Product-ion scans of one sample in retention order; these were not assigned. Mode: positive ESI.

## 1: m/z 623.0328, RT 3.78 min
strong (>30%): 477.9864 540.0029 623.0318
medium (5-30%): 331.9434 351.9500 393.9630 413.9720 415.9670 455.9815 457.9807 475.9900 541.0096 558.0130
weak (<5%): 353.9440

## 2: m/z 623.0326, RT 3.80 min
strong (>30%): 540.0037 623.0321
medium (5-30%): 289.9304 331.9445 351.9515 393.9623 413.9708 415.9685 455.9835 475.9899 477.9848 541.0076 558.0165
weak (<5%): 457.9783

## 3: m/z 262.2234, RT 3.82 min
strong (>30%): 214.1981
medium (5-30%): 88.0445 118.0581 215.2029 262.2225
weak (<5%): 122.0517 127.0065 182.1671 244.2113

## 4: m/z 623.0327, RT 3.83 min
strong (>30%): 540.0038 623.0319
medium (5-30%): 331.9428 351.9501 393.9630 413.9716 415.9647 455.9816 457.9799 475.9888 477.9850 541.0062 558.0137
weak (<5%): 353.9456

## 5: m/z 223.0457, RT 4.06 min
strong (>30%): 190.9821 207.0141 208.9947
medium (5-30%): 105.0407 121.0276 130.9758 169.0146 192.9758 208.0262 209.9946

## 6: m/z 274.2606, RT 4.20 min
strong (>30%): 274.2603
medium (5-30%): 88.0448 106.0577 256.2490
weak (<5%): 70.0314 89.0482 102.0623 212.2193 230.2314 231.2344 257.2527

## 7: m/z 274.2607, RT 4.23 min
strong (>30%): 274.2606
medium (5-30%): 88.0449 106.0580 256.2483
weak (<5%): 70.0324 71.0515 102.0621 105.0403 107.0559 212.2177 230.2297 257.2539

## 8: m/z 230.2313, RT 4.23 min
strong (>30%): 212.2198 230.2317
weak (<5%): 141.0044

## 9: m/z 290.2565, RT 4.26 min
strong (>30%): 242.2321 290.2559
medium (5-30%): 88.0447 118.0593 243.2359
weak (<5%): 74.0265 122.0549 272.2448

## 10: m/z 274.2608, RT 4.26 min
strong (>30%): 274.2596
medium (5-30%): 88.0453 93.0400 102.0637 106.0579 230.2319 256.2474 257.2513
weak (<5%): 70.0323 85.0715 135.9836 212.2222 272.2401

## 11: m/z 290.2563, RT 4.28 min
strong (>30%): 242.2312 290.2570
medium (5-30%): 88.0452 118.0591 243.2398
weak (<5%): 74.0257 81.0373 89.0487 104.0434 116.0443 123.0527 161.0736 210.2024 228.2135 272.2444 288.2383

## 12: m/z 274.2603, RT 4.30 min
strong (>30%): 254.2330 274.2607
medium (5-30%): 86.0287 88.0455 100.0472 235.1534 255.2374 256.2488 272.2434
weak (<5%): 70.0306 106.0580 118.0547 154.9745 167.0185 172.9250 212.2225 226.2361

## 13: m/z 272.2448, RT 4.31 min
strong (>30%): 254.2327
medium (5-30%): 86.0295 100.0468 106.0585 145.0310 212.2222 255.2345 256.2487 272.2413

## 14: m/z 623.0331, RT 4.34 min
strong (>30%): 540.0039 623.0322
medium (5-30%): 289.9315 331.9435 351.9497 393.9625 413.9690 415.9663 455.9817 475.9902 477.9834 541.0031 558.0154
weak (<5%): 287.9370 373.9548 395.9589 457.9766 478.9794

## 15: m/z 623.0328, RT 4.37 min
strong (>30%): 477.9850 540.0038 623.0328
medium (5-30%): 289.9303 331.9424 351.9503 393.9629 413.9711 415.9674 455.9807 475.9895 541.0090 558.0147
weak (<5%): 269.9218 292.9114 311.9381

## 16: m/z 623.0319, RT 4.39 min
strong (>30%): 477.9870 540.0052 623.0322
medium (5-30%): 289.9318 291.9260 331.9448 351.9517 393.9633 413.9714 415.9657 455.9829 475.9886 541.0070 558.0145
weak (<5%): 287.9353 457.9758

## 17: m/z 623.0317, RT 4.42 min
strong (>30%): 477.9856 540.0040 623.0312
medium (5-30%): 289.9305 290.9156 331.9426 351.9478 393.9630 395.9588 413.9692 415.9665 455.9832 457.9807 475.9893 541.0055 558.0145
weak (<5%): 373.9571 478.9830

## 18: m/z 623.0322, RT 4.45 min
strong (>30%): 477.9849 540.0032 558.0145 623.0317
medium (5-30%): 289.9303 331.9443 351.9506 393.9633 413.9702 415.9648 455.9823 457.9792 475.9905 541.0041
weak (<5%): 333.9364 353.9457 373.9609 395.9549

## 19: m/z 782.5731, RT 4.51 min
strong (>30%): 184.0529
medium (5-30%): 185.0571 207.9777 601.5212 782.5774
weak (<5%): 83.0536 84.0130 134.9750 437.1855 575.5064 599.5071 602.5140 644.0136

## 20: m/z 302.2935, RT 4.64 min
strong (>30%): 302.2927
medium (5-30%): 88.0446 102.0586 106.0572 284.2805
weak (<5%): 70.0310 116.9712 152.9639 258.2624 285.2848

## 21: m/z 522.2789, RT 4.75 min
strong (>30%): 337.2636
medium (5-30%): 88.0079 95.0546 98.9545 154.9879 172.9994 184.0532 263.2227 338.2679 350.2598
weak (<5%): 81.0381 93.0403 109.0725 123.0904 161.1105 245.2097 260.0397 351.2629

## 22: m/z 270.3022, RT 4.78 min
strong (>30%): 270.3019
medium (5-30%): 186.2014
weak (<5%): 85.0698 102.0989 117.0402 130.9757 136.0371 148.9869 170.1676 184.1838 187.2043 254.2291

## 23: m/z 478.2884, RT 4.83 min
strong (>30%): 337.2638
medium (5-30%): 95.0557 154.9876 172.9985 263.2231 306.2665 307.2691 338.2651
weak (<5%): 81.0386 91.0229 93.0403 98.9543 121.0751 137.1065 147.0895 216.0475 339.2647 461.2017

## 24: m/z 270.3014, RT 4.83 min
strong (>30%): 270.3027
medium (5-30%): 107.0191 136.0354 186.2020 187.2039
weak (<5%): 82.9462 143.0577 184.1855

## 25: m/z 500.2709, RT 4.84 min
strong (>30%): 457.2269 458.2274
medium (5-30%): 120.9382 194.9833 337.2648 377.2583 439.2176 459.2296 473.1944 500.2705
weak (<5%): 110.0755 163.9845 273.0276 281.1293 313.2616 317.9632 338.2650 440.2096

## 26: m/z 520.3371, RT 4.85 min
strong (>30%): 184.0531
medium (5-30%): 104.0785 124.9736 185.0570 520.3370
weak (<5%): 86.0647 337.2636 502.3237

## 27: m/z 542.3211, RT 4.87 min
strong (>30%): 483.2446 484.2496
medium (5-30%): 86.0674 104.0786 107.0573 146.9568 184.0503 337.2664 542.3155
weak (<5%): 359.2469 384.1527 485.2599

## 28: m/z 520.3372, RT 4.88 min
strong (>30%): 184.0527
medium (5-30%): 86.0649 104.0783 124.9740 185.0581 337.2664 502.3251 520.3395

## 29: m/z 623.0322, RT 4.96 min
strong (>30%): 477.9857 540.0039 623.0326
medium (5-30%): 289.9289 331.9458 351.9522 393.9639 413.9695 415.9670 455.9824 475.9904 541.0076 558.0180
weak (<5%): 457.9776 478.9832

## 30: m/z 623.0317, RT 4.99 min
strong (>30%): 477.9868 540.0044 623.0322
medium (5-30%): 331.9431 351.9496 393.9639 413.9706 415.9666 455.9834 475.9903 541.0062 558.0146
weak (<5%): 289.9302 291.9265 333.9407 352.9357 457.9821 478.9854

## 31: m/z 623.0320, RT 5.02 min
strong (>30%): 477.9840 540.0034 623.0327
medium (5-30%): 289.9310 331.9450 351.9516 393.9651 413.9686 415.9671 455.9835 457.9808 475.9900 541.0076 558.0149

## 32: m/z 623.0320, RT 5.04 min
strong (>30%): 477.9848 540.0039 623.0326
medium (5-30%): 331.9436 351.9494 393.9624 413.9692 415.9640 455.9816 475.9896 541.0125 558.0131
weak (<5%): 353.9446 373.9591 457.9790

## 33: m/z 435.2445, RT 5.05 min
strong (>30%): 98.9549 154.9871 337.2635
medium (5-30%): 81.0393 93.0413 95.0559 109.0723 121.0741 123.0893 133.0771 147.0918 161.1081 163.1263 173.0000 245.2120 263.2238 264.2278 338.2668

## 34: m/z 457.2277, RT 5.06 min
strong (>30%): 194.9836 337.2644 457.2268
medium (5-30%): 120.9386 176.9712 194.0828 338.2664 359.2428 377.2551 439.2143
weak (<5%): 81.0379 95.0545 123.0899 140.0424 149.1057 161.1097 337.1891 378.2552

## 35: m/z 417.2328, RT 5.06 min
strong (>30%): 154.9877
medium (5-30%): 81.0387 95.0559 98.9550 109.0720 119.0575 123.0907 133.0753 135.0939 147.0899 161.1114 163.1280 245.2081 263.2209
weak (<5%): 105.0415 134.9787 155.9902 165.1382

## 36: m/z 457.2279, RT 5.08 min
strong (>30%): 194.9838 337.2628 457.2278
medium (5-30%): 95.0557 109.0732 120.9390 176.9709 338.2664 359.2446 377.2583 439.2155 440.2231
weak (<5%): 135.0916 140.0435 263.2222 337.1910 339.2687 378.2642

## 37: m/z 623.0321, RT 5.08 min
strong (>30%): 540.0040 623.0323
medium (5-30%): 289.9313 331.9415 351.9516 393.9640 413.9716 415.9683 455.9814 475.9883 477.9851 541.0043 558.0161
weak (<5%): 457.9764 473.1903

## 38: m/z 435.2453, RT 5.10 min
strong (>30%): 95.0557 98.9552 154.9875 337.2638
medium (5-30%): 81.0385 107.0570 109.0732 121.0732 123.0908 133.0750 135.0916 147.0940 161.1097 163.1267 172.9992 245.2113 263.2231 338.2687

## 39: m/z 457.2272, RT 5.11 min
strong (>30%): 194.9836 337.2621 457.2281
medium (5-30%): 120.9390 176.9730 319.1830 337.1934 338.2668 377.2539 439.2202
weak (<5%): 67.0196 81.0377 107.0585 121.0759 123.0891 140.0425 378.2602 440.2219

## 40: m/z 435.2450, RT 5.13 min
strong (>30%): 98.9543 154.9876 337.2634 338.2679
medium (5-30%): 81.0382 93.0410 95.0549 109.0732 121.0746 123.0905 147.0951 149.1089 161.1109 173.0012 175.1271 245.2111 263.2235 264.2265

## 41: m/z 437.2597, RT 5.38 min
strong (>30%): 98.9543 154.9877 339.2797
medium (5-30%): 95.0557 97.0698 107.0588 109.0736 121.0739 123.0903 135.0918 137.1053 149.1085 173.0000 247.2284 263.2241 265.2371 337.2630 340.2838

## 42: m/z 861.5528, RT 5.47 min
strong (>30%): 601.5202 602.5225
medium (5-30%): 184.0541 283.0051 603.5289 604.5375 804.5519
weak (<5%): 81.0396 83.0542 95.0548 97.0730 165.1431 263.2208 284.0098 575.4948 576.5124 711.4274 858.5331

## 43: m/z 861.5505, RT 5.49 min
strong (>30%): 601.5190 602.5200
medium (5-30%): 184.0547 263.2210 283.0050 603.5273
weak (<5%): 95.0558 121.0744 123.0876 135.0929 146.9601 265.2304 576.5022 577.5155 604.5308 621.4853 804.5588 858.5128

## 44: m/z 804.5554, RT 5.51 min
strong (>30%): 146.9583 599.5013 621.4853 622.4890 745.4816 804.5571
medium (5-30%): 86.0658 184.0543 207.9809 600.5021 623.5036 624.5010 659.5926 660.5975 661.6059 746.4796 747.4947 749.5018

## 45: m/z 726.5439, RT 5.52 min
strong (>30%): 601.5195 602.5248
medium (5-30%): 121.0744 182.0395 184.0528 263.2264 265.2377 589.5179 599.4972 600.5049 603.5242
weak (<5%): 81.0360 83.0547 95.0561 109.0735 123.0906 149.1075 590.5317

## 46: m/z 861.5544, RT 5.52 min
strong (>30%): 601.5168 602.5219
medium (5-30%): 95.0540 184.0532 265.2406 283.0037 603.5286 804.5596
weak (<5%): 97.0712 109.0722 123.0913 135.0932 263.2222 576.4985 622.4816 806.5791 814.4816 858.5339

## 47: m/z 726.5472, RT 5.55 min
strong (>30%): 601.5184 602.5231
medium (5-30%): 107.0574 109.0722 182.0361 184.0553 263.2209 265.2357 444.2828 589.5231 590.5268 599.5040 603.5350
weak (<5%): 186.0845 337.2619 338.2644 600.5165 631.5740

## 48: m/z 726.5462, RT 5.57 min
strong (>30%): 601.5171 602.5226
medium (5-30%): 182.0377 337.2692 589.5146 599.5052 603.5298
weak (<5%): 123.0897 133.0746 135.0910 163.9862 184.0507 263.2246 265.2354 339.2813 446.2910 590.5165 600.5065

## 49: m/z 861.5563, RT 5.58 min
strong (>30%): 601.5200 602.5247
medium (5-30%): 184.0539 263.2247 283.0051 603.5339 806.5604 858.5209
weak (<5%): 135.0913 146.9583 265.2358 337.2674 339.2815 604.5353 757.4389 804.5598 805.5605 859.5199

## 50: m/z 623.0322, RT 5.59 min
strong (>30%): 477.9847 540.0035 623.0313
medium (5-30%): 287.9338 289.9315 331.9458 351.9518 393.9644 413.9705 415.9666 455.9795 457.9767 475.9893 541.0049 558.0143
weak (<5%): 125.9660 353.9471 478.9771

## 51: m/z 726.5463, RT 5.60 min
strong (>30%): 601.5202 602.5215
medium (5-30%): 182.0363 265.2375 589.5193 599.4972 600.5060 603.5251
weak (<5%): 69.0377 81.0378 97.0721 121.0739 135.0920 161.1126 184.0531 337.2615 339.2759 489.3509

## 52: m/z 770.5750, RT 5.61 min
strong (>30%): 184.0530
medium (5-30%): 185.0562 631.5667 632.5779 770.5695
weak (<5%): 146.9595 589.5216 599.5042 600.5110

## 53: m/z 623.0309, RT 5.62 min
strong (>30%): 477.9850 540.0049 623.0324
medium (5-30%): 289.9304 331.9438 393.9642 413.9709 415.9669 455.9818 475.9909 541.0043 558.0155
weak (<5%): 125.9652 351.9500 353.9454 457.9796

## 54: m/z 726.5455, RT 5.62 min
strong (>30%): 601.5182 602.5226
medium (5-30%): 95.0563 135.0893 182.0390 184.0539 265.2388 337.2635 339.2798 589.5192 590.5204 599.5013 603.5265
weak (<5%): 123.0901 137.1077 149.1106 600.5034 631.5558

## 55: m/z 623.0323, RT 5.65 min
strong (>30%): 540.0034 623.0314
medium (5-30%): 289.9311 331.9423 351.9519 393.9639 413.9726 415.9647 455.9837 457.9814 475.9888 477.9854 541.0065 558.0148
weak (<5%): 333.9436

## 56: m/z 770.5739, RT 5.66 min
strong (>30%): 184.0529
medium (5-30%): 185.0538 631.5681 632.5674 770.5729
weak (<5%): 86.0647 146.9563 168.0552 186.0586 207.9811 263.2224 306.2657 589.5226 590.5176 599.5021

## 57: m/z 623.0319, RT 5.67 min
strong (>30%): 477.9854 540.0028 558.0143 623.0321
medium (5-30%): 289.9304 291.9251 331.9418 351.9493 393.9642 413.9719 415.9642 455.9815 457.9821 475.9901 541.0082
weak (<5%): 287.9366 333.9326 353.9453

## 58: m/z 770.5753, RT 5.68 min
strong (>30%): 184.0531
medium (5-30%): 185.0558 631.5679 632.5675 770.5701
weak (<5%): 263.2207 337.2605 589.5179 599.5027 767.5471

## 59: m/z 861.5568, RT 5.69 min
strong (>30%): 601.5209 602.5214
medium (5-30%): 121.0756 184.0518 265.2373 283.0066 603.5197 621.4838 745.4869 804.5601 858.5192
weak (<5%): 135.0922 146.9569 153.1058 176.0454 339.2778 599.5007 859.5312

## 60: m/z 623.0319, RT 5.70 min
strong (>30%): 477.9843 540.0033 623.0315
medium (5-30%): 287.9356 289.9315 331.9457 351.9506 393.9648 413.9702 415.9658 455.9814 475.9900 541.0077 558.0152
weak (<5%): 353.9478 395.9568 457.9760 525.3687

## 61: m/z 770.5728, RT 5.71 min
strong (>30%): 184.0534
medium (5-30%): 185.0562 631.5657 632.5666 770.5673
weak (<5%): 81.0381 146.9572 168.0565 263.2218 337.2670 589.5154 599.5067 633.5782

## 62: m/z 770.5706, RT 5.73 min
strong (>30%): 184.0531 631.5661
medium (5-30%): 168.0558 185.0560 632.5716 770.5676
weak (<5%): 207.9790 589.5200 599.5013 633.5757 671.4813

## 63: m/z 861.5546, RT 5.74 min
strong (>30%): 601.5194 602.5215
medium (5-30%): 95.0574 184.0535 283.0043 603.5301 745.4748 804.5529
weak (<5%): 81.0391 123.0918 146.9559 265.2359 599.4952 604.5452 621.4951 741.4449 805.5633 858.5157

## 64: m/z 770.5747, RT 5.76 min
strong (>30%): 184.0534
medium (5-30%): 185.0567 631.5670 632.5714 770.5721
weak (<5%): 168.0563 337.2639 584.4807 589.5193 599.5000 633.5707

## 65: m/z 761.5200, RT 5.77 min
strong (>30%): 184.0532 575.5020 576.5067
medium (5-30%): 95.0563 163.9859 185.0580 263.2225 313.2646 337.2627 577.5099 599.5015 600.5062 621.4863 719.4628
weak (<5%): 239.2219 350.2592 622.4874 758.5739

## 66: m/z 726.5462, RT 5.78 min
strong (>30%): 601.5193 602.5232
medium (5-30%): 81.0380 182.0352 263.2236 265.2364 337.2635 589.5195 599.5034 603.5249
weak (<5%): 95.0551 109.0732 121.0753 245.2107 338.2672 339.2786 444.2814 590.5222

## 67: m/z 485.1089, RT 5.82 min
strong (>30%): 485.1094
medium (5-30%): 86.0647 181.0626 227.0540 300.2746 465.3241 466.3486 483.2648

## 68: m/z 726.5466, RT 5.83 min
strong (>30%): 601.5189 602.5217
medium (5-30%): 81.0370 109.0735 182.0386 263.2213 265.2405 339.2781 589.5180 603.5275
weak (<5%): 121.0735 123.0903 135.0922 247.2239 337.2653 444.2806 599.4995 600.5070

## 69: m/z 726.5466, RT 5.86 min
strong (>30%): 601.5181 602.5222
medium (5-30%): 109.0738 182.0376 263.2233 265.2363 337.2627 339.2766 603.5278
weak (<5%): 95.0562 121.0752 135.0929 137.1092 444.2795 589.5173 599.5043 600.5021 604.5280

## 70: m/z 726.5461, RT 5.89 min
strong (>30%): 601.5181 602.5202
medium (5-30%): 95.0558 182.0381 265.2380 337.2636 589.5164 603.5259
weak (<5%): 97.0712 109.0727 121.0748 123.0899 135.0914 247.2264 263.2247 339.2838 599.5054 600.5052

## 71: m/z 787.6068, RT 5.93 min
strong (>30%): 184.0530
medium (5-30%): 185.0566 599.5029 600.5063 601.5162 602.5204
weak (<5%): 186.0581 337.2638 350.2589 603.5284 784.4933 784.5858

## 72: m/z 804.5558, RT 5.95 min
strong (>30%): 146.9575 184.0541 207.9800 599.5045 621.4867 622.4879 660.6051 745.4815 746.4863 804.5577
medium (5-30%): 86.0655 120.9407 600.5052 623.4965 625.5096 659.5969 661.6028 747.4927

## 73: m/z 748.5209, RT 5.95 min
strong (>30%): 184.0530
medium (5-30%): 129.9765 147.9899 185.0561 563.5001 564.4984 641.5050 748.5284
weak (<5%): 111.0894 186.0583 265.2411 561.4879 604.5355 617.4557 623.4981 715.4314 745.5582 746.5571

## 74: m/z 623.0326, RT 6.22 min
strong (>30%): 540.0043 623.0329
medium (5-30%): 331.9401 351.9497 393.9601 413.9723 415.9659 455.9814 475.9903 477.9839 541.0084 558.0158
weak (<5%): 289.9279 457.9775 478.9867

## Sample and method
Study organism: Several mushrooms species
MS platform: impact HD
Sample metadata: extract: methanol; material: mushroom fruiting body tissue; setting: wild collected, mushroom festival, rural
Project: Mount Pisgah Mushrooms 2019 Samples
Tags: Mushrooms, Mount Pisgah
